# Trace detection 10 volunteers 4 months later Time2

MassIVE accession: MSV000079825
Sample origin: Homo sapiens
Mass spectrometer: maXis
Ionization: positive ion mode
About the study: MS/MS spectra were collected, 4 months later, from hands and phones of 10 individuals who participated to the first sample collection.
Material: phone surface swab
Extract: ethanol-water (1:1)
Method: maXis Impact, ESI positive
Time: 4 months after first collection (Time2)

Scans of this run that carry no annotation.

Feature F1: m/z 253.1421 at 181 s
[[85.0761, 13] [101.0586, 12] [127.0733, 13] [151.0359, 11] [167.1003, 10] [173.0961, 11] [175.0785, 10] [175.1116, 10] [182.0459, 12] [195.0977, 10] [197.1199, 15] [208.1335, 10] [209.1156, 12] [209.2432, 11] [217.1235, 12] [219.2047, 11] [234.1791, 10] [235.1331, 11] [236.1813, 11] [237.1518, 12] [237.2162, 12] [253.1415, 100]]

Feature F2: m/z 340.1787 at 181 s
[[101.0652, 15] [102.0670, 20] [121.0596, 16] [133.0887, 24] [155.1011, 21] [169.0521, 20] [169.1052, 15] [173.1300, 28] [177.1108, 32] [181.0504, 41] [191.0673, 16] [199.0554, 16] [203.0740, 15] [212.1349, 15] [219.0250, 15] [221.1331, 18] [234.0878, 16] [247.0701, 16] [251.9932, 16] [297.0034, 23] [325.1620, 16] [340.1785, 100]]

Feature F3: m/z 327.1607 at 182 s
[[109.0681, 18] [125.0623, 23] [133.0633, 44] [137.0588, 100] [138.0640, 25] [149.0638, 18] [151.0750, 27] [163.0747, 35] [164.0784, 21] [173.0568, 18] [175.0788, 52] [181.0455, 25] [183.0705, 17] [234.0665, 21] [236.1079, 18] [281.1721, 19] [285.0998, 18] [285.2817, 19] [292.0953, 18] [295.1343, 32] [296.1430, 18] [327.1634, 68]]

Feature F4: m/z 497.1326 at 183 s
[[100.0727, 14] [147.0659, 15] [160.9881, 14] [170.0798, 16] [181.0502, 100] [182.0560, 29] [193.0422, 15] [199.0636, 19] [216.0721, 14] [233.1145, 13] [253.1411, 24] [267.1558, 24] [271.0858, 17] [277.0724, 16] [285.0935, 13] [309.0593, 14] [339.0963, 14] [343.1018, 22] [363.1767, 14] [431.1758, 14] [495.2523, 18] [495.2801, 16]]

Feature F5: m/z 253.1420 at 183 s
[[98.9767, 16] [107.0839, 16] [109.0660, 16] [152.0675, 16] [153.9730, 15] [156.0942, 20] [157.0479, 15] [161.0663, 15] [164.0376, 15] [168.0665, 26] [175.2103, 15] [183.0355, 16] [184.0817, 17] [193.0505, 16] [205.1354, 16] [207.1010, 15] [209.0390, 14] [213.0723, 14] [225.0955, 13] [235.1334, 14] [236.1232, 22] [253.1417, 100]]

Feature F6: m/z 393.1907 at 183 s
[[95.0932, 5] [169.0846, 5] [177.0915, 5] [178.0616, 5] [183.0651, 5] [191.1417, 8] [199.1369, 4] [202.0939, 6] [241.1467, 5] [245.0734, 5] [319.1112, 8] [331.1648, 5] [333.1561, 5] [334.1049, 6] [344.1172, 5] [346.0471, 5] [348.1717, 5] [359.1630, 6] [370.1754, 6] [370.6792, 6] [377.1328, 5] [393.1896, 100]]

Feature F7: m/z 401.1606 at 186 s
[[147.0804, 35] [152.0479, 30] [157.0854, 32] [167.0695, 46] [205.0802, 65] [209.1139, 43] [217.0823, 43] [260.0818, 32] [265.1129, 30] [279.1008, 57] [290.0819, 30] [301.1027, 43] [315.0845, 58] [323.1388, 34] [330.1024, 48] [331.1185, 59] [332.1254, 40] [357.1376, 35] [383.1475, 100] [393.1929, 32] [399.2166, 36] [401.1587, 53]]

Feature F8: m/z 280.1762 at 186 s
[[83.0834, 33] [91.0537, 42] [95.0855, 56] [128.1053, 38] [145.0935, 33] [147.0804, 34] [159.1185, 37] [161.1296, 39] [171.1030, 60] [182.1239, 37] [185.1526, 33] [193.0837, 33] [216.0166, 40] [219.0959, 33] [227.1334, 51] [228.1278, 46] [245.1389, 100] [246.1422, 55] [263.1658, 41] [265.1680, 42] [270.0744, 40] [272.0830, 35]]

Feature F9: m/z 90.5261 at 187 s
[[76.5155, 50] [79.0176, 39] [79.0713, 6] [88.0237, 100] [88.5210, 37]]

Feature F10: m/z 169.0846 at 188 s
[[94.0713, 28] [101.0846, 44] [109.0619, 40] [126.9500, 31] [130.0089, 31] [133.1065, 41] [137.0339, 58] [142.0910, 36] [151.1017, 44] [154.0768, 35] [157.0259, 49] [166.0601, 53] [169.0820, 100]]

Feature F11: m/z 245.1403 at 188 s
[[91.0518, 65] [99.0797, 74] [109.0681, 62] [125.0968, 76] [141.0822, 64] [154.0916, 65] [159.9142, 76] [160.9931, 76] [171.0800, 67] [171.1007, 65] [183.0975, 67] [184.0655, 86] [189.1099, 78] [199.1108, 76] [201.0062, 66] [206.0858, 78] [208.1078, 86] [215.0935, 85] [223.1562, 71] [225.0809, 89] [227.1334, 100] [245.1371, 68]]

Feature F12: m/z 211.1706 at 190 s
[[98.9806, 39] [99.0816, 38] [105.0731, 38] [109.1026, 74] [119.0860, 85] [123.0804, 61] [125.0578, 48] [133.0674, 39] [135.1197, 55] [150.1055, 39] [151.1069, 41] [165.1252, 43] [167.0693, 44] [169.0380, 42] [169.0875, 60] [172.0659, 40] [175.1128, 46] [175.1576, 43] [178.9736, 43] [193.1644, 43] [201.0992, 44] [211.1682, 100]]

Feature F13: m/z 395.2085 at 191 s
[[97.0418, 11] [115.0785, 10] [121.0683, 10] [133.0841, 9] [135.0444, 9] [141.0915, 9] [144.0787, 10] [166.0891, 15] [167.0694, 9] [167.0874, 14] [183.1027, 9] [188.1021, 10] [227.0676, 10] [233.1385, 10] [245.0625, 10] [246.1136, 10] [261.1289, 9] [276.1520, 10] [337.2002, 13] [350.1125, 10] [393.1943, 16] [395.2044, 100]]

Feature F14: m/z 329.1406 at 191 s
[[175.1100, 18] [177.1279, 19] [199.0676, 28] [206.0884, 22] [206.1427, 19] [211.0732, 61] [213.1215, 18] [223.0846, 22] [237.0909, 100] [238.0898, 32] [249.0321, 20] [257.1028, 32] [275.1100, 28] [277.1858, 19] [285.1067, 18] [292.1008, 28] [303.7742, 20] [309.1216, 29] [311.1294, 85] [312.2150, 29] [313.1924, 22] [327.1386, 23]]

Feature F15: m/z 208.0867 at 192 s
[[83.0506, 38] [85.0999, 45] [89.0573, 38] [93.0720, 42] [97.1026, 69] [107.0473, 38] [107.0880, 38] [125.0955, 100] [125.9830, 40] [126.0970, 39] [135.1138, 38] [139.0071, 38] [143.1092, 39] [145.0286, 38] [161.1066, 53] [167.0642, 38] [171.1048, 96] [181.0965, 40] [189.1131, 62] [190.1159, 38] [191.0694, 58] [208.0874, 68]]

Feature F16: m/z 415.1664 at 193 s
[[89.0599, 17] [127.1114, 17] [133.0903, 32] [159.1272, 18] [166.0892, 15] [179.0428, 18] [183.1000, 16] [199.0871, 17] [209.0462, 32] [211.0960, 24] [225.1436, 27] [227.0589, 60] [228.0620, 27] [228.1143, 17] [243.1547, 16] [245.0703, 100] [254.1364, 20] [261.0568, 22] [263.0795, 50] [312.1772, 16] [358.1308, 17] [415.1623, 66]]

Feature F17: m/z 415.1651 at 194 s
[[111.0682, 33] [155.0688, 32] [165.0167, 32] [166.0932, 32] [179.0667, 55] [209.0877, 32] [211.0903, 32] [226.1226, 39] [227.0584, 69] [233.0802, 51] [245.0739, 81] [255.1272, 33] [263.0822, 60] [317.1408, 34] [324.1056, 39] [345.2105, 34] [346.1022, 32] [373.1582, 35] [413.1351, 37] [413.1468, 32] [413.2056, 47] [415.1640, 100]]

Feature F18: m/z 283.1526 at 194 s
[[81.0747, 16] [99.0449, 19] [107.0504, 20] [119.0816, 19] [125.1022, 19] [133.0582, 21] [133.0972, 17] [141.0915, 15] [181.9679, 18] [193.1222, 16] [199.1452, 18] [205.1637, 15] [224.0964, 19] [225.0299, 17] [241.1465, 19] [243.0276, 24] [246.0699, 16] [247.1356, 15] [260.0911, 15] [261.0459, 17] [267.1222, 15] [283.1526, 100]]

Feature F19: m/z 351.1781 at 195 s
[[123.0406, 11] [132.1004, 12] [133.1041, 11] [206.1256, 12] [221.0472, 14] [248.0827, 12] [248.9914, 12] [269.1102, 12] [274.0494, 11] [275.0915, 12] [279.1181, 11] [283.1008, 12] [287.7711, 12] [317.0417, 13] [324.1690, 11] [331.1393, 11] [335.2206, 11] [344.9260, 12] [349.1609, 15] [349.1732, 14] [349.2009, 19] [351.1776, 100]]

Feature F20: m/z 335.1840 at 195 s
[[123.0782, 15] [133.0973, 13] [137.0594, 11] [145.0838, 16] [177.1200, 15] [189.0753, 13] [203.1363, 15] [209.0302, 15] [213.1012, 15] [215.1806, 13] [219.0292, 15] [223.0996, 11] [241.0848, 11] [242.1026, 13] [277.0988, 19] [283.0841, 11] [309.1046, 12] [316.1034, 14] [316.2060, 11] [332.9381, 12] [333.1742, 13] [335.1795, 100]]

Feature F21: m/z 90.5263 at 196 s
[[79.0169, 87] [79.9586, 24] [88.0244, 100]]

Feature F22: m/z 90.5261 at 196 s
[[79.0164, 46] [79.1173, 25] [79.2341, 12] [81.5198, 51] [87.0034, 52] [88.0225, 100] [88.3208, 54] [90.5286, 71]]

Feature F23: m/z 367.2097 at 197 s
[[121.1012, 10] [143.1105, 10] [145.0982, 10] [165.0920, 9] [195.1049, 9] [207.1012, 9] [215.0406, 9] [218.1217, 9] [232.0460, 10] [248.1223, 12] [250.1561, 10] [253.0907, 10] [257.0766, 10] [270.1331, 9] [287.0390, 10] [301.1819, 10] [305.1217, 9] [342.1227, 9] [349.1918, 15] [365.1339, 10] [365.1870, 14] [367.2089, 100]]

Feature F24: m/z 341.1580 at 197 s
[[97.0693, 13] [121.0640, 12] [123.0429, 13] [141.0939, 15] [163.0755, 21] [165.0869, 13] [170.0538, 13] [171.0753, 13] [181.0490, 24] [201.0597, 13] [207.1327, 26] [207.1635, 13] [235.0723, 13] [256.1266, 13] [261.1481, 14] [265.2016, 14] [282.0471, 14] [287.1345, 23] [311.1129, 13] [323.1605, 18] [339.1747, 28] [341.1587, 100]]

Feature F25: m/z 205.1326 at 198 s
[[93.0931, 12] [111.9826, 9] [133.9712, 10] [143.1081, 10] [147.0513, 10] [151.0090, 10] [163.9407, 9] [172.0654, 17] [173.0750, 13] [174.0727, 12] [175.0733, 10] [178.1228, 10] [179.1894, 11] [181.1019, 12] [182.9547, 10] [184.0735, 15] [185.1010, 14] [186.9495, 11] [190.2182, 12] [194.0638, 14] [203.0172, 11] [205.1310, 100]]

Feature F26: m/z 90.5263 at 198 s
[[79.0182, 98] [88.0217, 100] [89.0048, 34]]

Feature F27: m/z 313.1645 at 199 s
[[105.0690, 2] [107.0498, 19] [111.0809, 2] [121.0618, 2] [133.0652, 13] [149.0585, 4] [149.0807, 2] [165.0924, 2] [177.0929, 5] [181.0469, 2] [191.1073, 7] [211.0731, 2] [237.0840, 2] [241.1016, 4] [283.0774, 2] [295.1308, 2] [295.1659, 2] [295.1918, 2] [297.1493, 6] [301.0765, 2] [311.1860, 3] [313.1634, 100]]

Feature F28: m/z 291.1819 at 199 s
[[101.0593, 23] [102.0603, 7] [111.0438, 37] [112.0460, 7] [129.0537, 100] [130.0591, 11] [139.1104, 7] [147.0662, 88] [148.0695, 9] [183.1054, 9] [193.0780, 7] [193.1195, 7] [201.1127, 22] [203.1080, 9] [219.1242, 21] [220.1043, 7] [239.0989, 7] [246.2136, 8] [267.0638, 8] [271.1396, 9] [284.0660, 8] [291.1804, 16]]

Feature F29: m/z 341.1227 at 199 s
[[105.0343, 7] [147.0393, 7] [161.0536, 12] [162.0675, 7] [163.0717, 7] [169.0513, 13] [173.0866, 9] [181.0481, 34] [182.0754, 8] [193.0780, 8] [195.0646, 12] [199.0652, 9] [205.0897, 8] [213.1070, 7] [239.1266, 7] [257.1819, 8] [281.1419, 7] [325.0927, 22] [339.0924, 7] [339.1422, 7] [339.1780, 12] [341.1215, 100]]

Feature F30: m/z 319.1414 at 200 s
[[76.0392, 6] [95.0843, 7] [101.0605, 8] [105.0710, 6] [111.0442, 13] [111.0767, 8] [121.0947, 6] [133.0995, 7] [153.0556, 7] [155.0710, 11] [173.0811, 100] [173.1122, 6] [174.0830, 10] [181.0537, 7] [191.0897, 11] [221.1508, 7] [256.0787, 7] [257.1595, 9] [270.1101, 6] [273.1112, 6] [282.2085, 10] [283.2038, 6]]

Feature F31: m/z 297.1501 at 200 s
[[97.1046, 35] [99.0460, 37] [107.0518, 53] [133.0629, 75] [143.1105, 41] [149.1293, 31] [158.9942, 32] [161.1269, 32] [165.0229, 32] [177.0941, 49] [193.1212, 33] [211.0694, 32] [223.0784, 48] [237.0918, 55] [247.1076, 39] [255.0701, 31] [257.2516, 67] [261.1200, 45] [266.0750, 34] [275.0750, 38] [279.1338, 100] [281.1853, 48]]

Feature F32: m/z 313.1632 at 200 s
[[97.1066, 9] [107.0505, 22] [121.0640, 9] [133.0660, 50] [137.8248, 9] [149.0595, 24] [151.0409, 10] [155.0714, 8] [189.0699, 14] [199.0746, 8] [201.1161, 9] [209.0956, 8] [223.1056, 8] [237.0884, 20] [250.1988, 8] [273.0686, 8] [279.1377, 13] [279.1959, 8] [297.1509, 25] [301.0798, 9] [306.1377, 9] [313.1621, 100]]

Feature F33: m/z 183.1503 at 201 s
[[91.0536, 12] [95.0447, 14] [97.9695, 12] [101.0606, 13] [109.0681, 21] [116.9758, 12] [117.9788, 13] [127.9746, 12] [141.0538, 13] [141.9560, 18] [143.9928, 14] [149.0346, 19] [153.0581, 17] [156.1369, 50] [157.1403, 11] [161.0739, 15] [165.0511, 12] [165.0927, 12] [171.0753, 12] [179.9895, 14] [180.0723, 13] [183.1516, 100]]

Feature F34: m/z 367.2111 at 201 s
[[112.0753, 8] [125.0600, 12] [151.1143, 8] [167.1055, 8] [205.1496, 8] [209.0763, 8] [229.0182, 8] [233.0992, 8] [235.1181, 8] [251.1275, 14] [253.1414, 9] [254.0097, 8] [289.1706, 8] [291.1650, 14] [309.1746, 15] [311.0287, 9] [339.0999, 8] [349.2054, 14] [350.2170, 8] [365.1448, 8] [365.1937, 38] [367.2077, 100]]

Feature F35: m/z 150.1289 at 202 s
[[77.9374, 3] [88.0162, 2] [88.0479, 2] [105.0327, 4] [110.0054, 2] [127.9768, 3] [128.9445, 2] [132.0056, 3] [134.0311, 3] [135.1070, 6] [137.0548, 3] [150.1286, 100]]

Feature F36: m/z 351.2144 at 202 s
[[103.0753, 4] [110.0722, 5] [123.0385, 5] [123.0870, 5] [135.0773, 4] [159.0797, 5] [196.0763, 4] [211.1129, 5] [229.1267, 5] [260.7658, 4] [275.1708, 4] [293.1336, 5] [310.0187, 5] [317.0489, 4] [333.2012, 9] [337.0616, 5] [342.1114, 4] [345.2552, 4] [349.1534, 4] [349.1984, 10] [349.2784, 5] [351.2140, 100]]

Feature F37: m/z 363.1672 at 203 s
[[101.0610, 6] [111.0466, 10] [155.0707, 26] [167.0722, 21] [168.0736, 5] [173.0816, 100] [174.0845, 13] [181.0751, 4] [217.1085, 43] [218.1160, 9] [251.1968, 5] [326.2333, 19] [327.2170, 5] [344.2450, 7] [345.1545, 46] [346.1562, 14]]

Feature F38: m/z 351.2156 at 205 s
[[147.0803, 5] [155.0788, 5] [162.0832, 5] [180.1123, 5] [192.0672, 5] [194.0915, 5] [211.0926, 6] [217.0824, 6] [223.0668, 6] [235.0973, 9] [236.1048, 6] [283.1242, 5] [293.1165, 5] [303.1295, 5] [307.1622, 5] [307.3192, 6] [333.2107, 7] [333.2504, 5] [342.2036, 6] [349.1877, 12] [349.2492, 5] [351.2150, 100]]

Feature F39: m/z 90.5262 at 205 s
[[81.0460, 49] [88.0241, 100] [88.5229, 43] [88.8978, 18] [90.5244, 53]]

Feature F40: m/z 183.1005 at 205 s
[[97.9694, 57] [101.9548, 31] [107.0447, 28] [107.0904, 27] [124.0649, 25] [126.9724, 26] [132.9526, 29] [137.0548, 34] [143.9569, 24] [150.9626, 25] [152.0564, 33] [155.0688, 25] [156.0692, 32] [156.1538, 25] [157.0129, 45] [159.9744, 39] [160.0536, 33] [163.0856, 26] [165.0817, 24] [166.0805, 24] [172.0711, 32] [183.0987, 100]]

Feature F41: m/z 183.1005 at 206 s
[[91.0536, 32] [97.9714, 21] [99.0519, 28] [109.1137, 22] [110.0408, 20] [127.9700, 22] [137.0943, 28] [141.9580, 31] [142.9557, 28] [146.0659, 35] [151.0481, 30] [151.1166, 25] [153.1245, 32] [156.1451, 24] [157.1551, 33] [159.9644, 27] [160.0584, 48] [161.9667, 29] [168.9939, 23] [169.0555, 35] [171.7970, 26] [183.0993, 100]]

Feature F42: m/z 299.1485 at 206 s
[[95.0465, 14] [97.1026, 16] [101.0225, 14] [111.0452, 15] [111.0788, 14] [133.0949, 13] [141.0490, 15] [155.0688, 13] [169.0482, 14] [195.1020, 15] [197.1170, 15] [233.9811, 13] [237.0935, 19] [249.9972, 16] [253.0779, 13] [257.2515, 24] [275.0815, 14] [280.1983, 13] [281.1299, 16] [281.1585, 15] [283.1501, 15] [299.1461, 100]]

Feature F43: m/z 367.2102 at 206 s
[[159.1197, 11] [161.1572, 12] [165.0561, 11] [165.0945, 11] [167.1105, 11] [201.0624, 11] [234.1236, 12] [245.8171, 11] [249.1578, 13] [251.1257, 36] [269.1623, 13] [279.1166, 11] [292.1665, 11] [293.1368, 14] [298.0984, 13] [305.0868, 11] [335.1896, 12] [349.1980, 26] [365.1424, 14] [365.1529, 15] [365.1918, 47] [367.2086, 100]]

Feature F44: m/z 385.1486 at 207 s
[[132.0523, 31] [151.0604, 30] [167.1028, 28] [179.1041, 32] [184.0789, 28] [189.0944, 46] [190.0700, 28] [194.0942, 36] [197.0751, 30] [213.1059, 29] [229.1076, 29] [231.1736, 31] [274.0790, 30] [281.0184, 29] [284.1364, 31] [301.0747, 32] [307.6681, 32] [352.1226, 28] [369.1952, 33] [383.1598, 38] [383.1992, 49] [385.1461, 100]]

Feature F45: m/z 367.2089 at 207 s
[[111.0431, 13] [113.0973, 11] [140.1405, 11] [165.1303, 17] [176.0701, 13] [179.9681, 11] [183.1105, 11] [183.1164, 12] [209.1655, 13] [233.1111, 11] [235.1150, 12] [249.1579, 11] [251.1240, 18] [265.1341, 14] [271.0268, 13] [291.0349, 13] [307.1902, 11] [349.1960, 21] [350.1855, 13] [351.2236, 11] [365.1953, 45] [367.2062, 100]]

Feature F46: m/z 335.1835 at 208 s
[[119.0565, 11] [135.1116, 10] [137.0588, 38] [145.0023, 10] [145.1006, 13] [152.0846, 13] [167.0694, 21] [168.0742, 19] [169.0820, 10] [179.0589, 11] [229.1146, 15] [239.0220, 12] [281.1854, 10] [309.9625, 18] [319.1822, 11] [319.3102, 10] [322.1973, 10] [326.1029, 10] [328.6560, 11] [333.1015, 13] [333.1648, 17] [335.1820, 100]]

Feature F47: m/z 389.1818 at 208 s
[[134.0772, 31] [139.0846, 36] [146.0683, 34] [149.0192, 39] [155.0639, 43] [163.1085, 33] [165.1355, 39] [167.0692, 80] [173.0765, 57] [175.0747, 40] [185.0550, 34] [192.1059, 35] [195.0707, 37] [208.0617, 35] [217.1047, 32] [222.0811, 35] [236.0895, 38] [242.0778, 34] [309.1047, 35] [327.1352, 32] [387.1402, 68] [389.1809, 100]]

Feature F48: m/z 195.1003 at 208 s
[[135.0260, 48] [146.0635, 39] [148.0740, 55] [152.9522, 31] [154.9648, 50] [161.0916, 39] [165.0562, 33] [165.1252, 38] [166.0549, 47] [176.0754, 54] [185.0658, 49] [195.0977, 100]]

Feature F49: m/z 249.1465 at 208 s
[[90.0518, 22] [114.0667, 29] [147.0441, 23] [147.0803, 27] [149.1005, 24] [160.1205, 22] [161.0638, 32] [167.0669, 24] [167.1055, 20] [177.0909, 27] [189.0425, 29] [189.9877, 30] [202.0429, 24] [209.9549, 21] [231.0829, 22] [232.0763, 25] [233.1326, 26] [234.0664, 25] [236.0620, 23] [237.1120, 24] [247.1170, 29] [249.1442, 100]]

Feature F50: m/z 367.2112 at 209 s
[[122.0449, 9] [123.0422, 11] [125.1312, 10] [127.0711, 9] [166.0934, 10] [182.0510, 9] [194.1046, 10] [195.1221, 9] [205.1297, 11] [225.1256, 9] [229.0484, 11] [231.1314, 10] [233.0992, 11] [255.1402, 11] [265.1455, 14] [297.1819, 10] [307.1833, 11] [349.1938, 16] [350.1972, 15] [365.1503, 11] [365.1906, 81] [367.2106, 100]]

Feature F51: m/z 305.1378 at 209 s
[[90.0612, 17] [109.0701, 15] [119.0882, 19] [138.0632, 15] [151.1105, 19] [157.1252, 22] [164.0911, 20] [186.0635, 17] [192.0866, 24] [194.0943, 17] [195.1411, 15] [211.0638, 17] [225.0748, 18] [230.1219, 24] [245.0098, 15] [247.0107, 19] [268.2066, 20] [275.1477, 15] [287.1985, 16] [294.6860, 20] [295.8351, 18] [305.1373, 100]]

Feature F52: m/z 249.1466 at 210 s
[[131.0868, 16] [135.0793, 12] [153.0951, 10] [163.0680, 13] [176.9692, 12] [184.0602, 12] [185.1391, 14] [186.0501, 16] [200.1606, 14] [202.0940, 13] [205.0927, 12] [206.1144, 11] [215.1633, 13] [216.0751, 13] [228.1187, 13] [229.9862, 9] [235.0786, 13] [236.0836, 12] [237.1305, 14] [239.2345, 12] [240.0879, 10] [249.1473, 100]]

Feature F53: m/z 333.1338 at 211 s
[[93.0721, 23] [109.1014, 22] [111.9869, 20] [116.0671, 24] [122.1109, 23] [137.0594, 50] [167.0702, 100] [179.0723, 29] [189.1111, 21] [191.0867, 21] [204.1618, 20] [215.0612, 24] [217.1032, 22] [229.0925, 25] [231.1739, 22] [244.1353, 24] [245.0816, 20] [269.1692, 21] [284.0965, 21] [288.0990, 20] [317.1532, 23] [331.2278, 21]]

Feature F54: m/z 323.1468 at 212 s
[[95.0913, 9] [123.0805, 8] [127.0398, 8] [133.1020, 8] [153.1074, 9] [156.0695, 8] [167.9041, 10] [174.2239, 8] [174.9655, 8] [181.0539, 8] [181.0753, 9] [211.1275, 8] [233.0720, 8] [249.1518, 10] [263.1285, 9] [266.0924, 9] [279.0538, 8] [279.0937, 8] [282.0940, 9] [291.0725, 9] [321.1779, 8] [323.1455, 100]]

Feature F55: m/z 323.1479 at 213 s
[[99.0440, 5] [123.1157, 7] [128.0128, 5] [137.0571, 5] [137.0990, 5] [140.1192, 5] [153.8371, 5] [157.1127, 5] [177.1169, 5] [181.0465, 5] [216.1276, 5] [225.0520, 5] [249.1567, 6] [251.0999, 7] [251.1612, 14] [268.1153, 5] [290.0782, 5] [300.0776, 5] [302.1497, 5] [305.1784, 8] [321.1683, 13] [323.1468, 100]]

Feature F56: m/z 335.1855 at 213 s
[[137.0641, 8] [139.0095, 8] [149.0564, 7] [167.0668, 7] [177.0909, 9] [179.0828, 9] [181.0484, 7] [185.0089, 8] [201.0963, 7] [204.0791, 8] [228.1666, 7] [255.1274, 7] [262.1043, 10] [272.0893, 7] [284.1465, 10] [291.1633, 8] [292.0850, 9] [299.2267, 8] [326.6674, 7] [333.1643, 12] [333.2323, 7] [335.1829, 100]]

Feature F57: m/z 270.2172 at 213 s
[[107.0489, 43] [109.0639, 39] [113.0529, 34] [139.0165, 38] [139.0752, 43] [153.0531, 35] [155.0688, 38] [207.0954, 36] [207.1383, 45] [210.1862, 100] [211.2003, 38] [220.0571, 34] [223.0728, 41] [227.2118, 58] [232.1582, 58] [234.7764, 38] [236.1598, 40] [237.1518, 36] [249.1044, 39] [260.0880, 42] [260.1105, 40] [261.0775, 38]]

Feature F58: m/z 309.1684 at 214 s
[[85.0632, 19] [127.0845, 19] [137.0618, 19] [153.0925, 22] [154.1236, 20] [169.1208, 20] [178.0244, 21] [180.0803, 20] [183.0381, 22] [207.0696, 20] [211.1389, 21] [211.1881, 19] [223.1323, 18] [229.1598, 20] [250.1785, 35] [264.1576, 18] [267.1694, 19] [275.2055, 18] [293.1846, 24] [307.1656, 26] [307.1811, 28] [309.1691, 100]]

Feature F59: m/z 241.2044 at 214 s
[[95.0504, 4] [101.0625, 6] [113.0592, 4] [123.1161, 13] [124.1180, 4] [127.0419, 5] [127.0733, 5] [141.0560, 4] [167.0837, 4] [171.9614, 3] [187.0502, 5] [191.0590, 4] [195.1382, 4] [199.9971, 8] [200.0872, 4] [218.0629, 5] [222.1018, 5] [225.1494, 3] [229.1296, 5] [230.0946, 5] [233.1143, 4] [241.2037, 100]]

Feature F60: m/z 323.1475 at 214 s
[[98.0600, 21] [107.0880, 24] [111.0808, 25] [129.0484, 17] [154.0420, 22] [164.1497, 24] [181.0510, 19] [191.1085, 18] [195.1076, 20] [209.1181, 19] [237.0291, 25] [248.1410, 20] [259.1676, 21] [263.1073, 18] [265.2001, 20] [269.0709, 21] [285.0866, 18] [288.1223, 17] [293.1403, 19] [295.1199, 32] [303.0775, 20] [323.1479, 100]]

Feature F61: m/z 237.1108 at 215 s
[[77.0945, 8] [95.9217, 3] [121.0640, 16] [139.1127, 10] [152.9546, 9] [154.0494, 16] [163.1440, 13] [182.0808, 11] [189.1273, 12] [190.1221, 7] [192.1444, 8] [193.0808, 16] [195.1243, 5] [204.9386, 5] [205.0982, 16] [213.0779, 15] [213.9183, 14] [219.1439, 12] [221.1478, 11] [231.0526, 16] [237.1083, 100]]

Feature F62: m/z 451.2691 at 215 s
[[104.1042, 12] [107.0818, 13] [121.0267, 13] [133.1087, 11] [149.0977, 14] [154.0890, 12] [184.1077, 13] [199.1228, 12] [201.1132, 12] [209.1194, 12] [259.0939, 11] [262.0721, 12] [288.0682, 11] [355.1054, 14] [375.1871, 13] [389.2442, 12] [391.2188, 13] [433.2172, 12] [433.2567, 17] [435.2633, 16] [449.2531, 29] [451.2631, 100]]

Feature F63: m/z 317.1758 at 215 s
[[101.0625, 50] [107.0488, 87] [108.0478, 56] [121.0246, 44] [121.1034, 48] [123.0450, 45] [133.0658, 45] [134.0702, 45] [135.0758, 50] [149.0606, 54] [167.1337, 45] [181.0403, 50] [187.1099, 100] [191.0865, 46] [223.1887, 48] [231.0193, 47] [253.0747, 56] [280.1392, 49] [281.1573, 47] [281.1786, 56] [282.1472, 46] [282.2094, 90]]
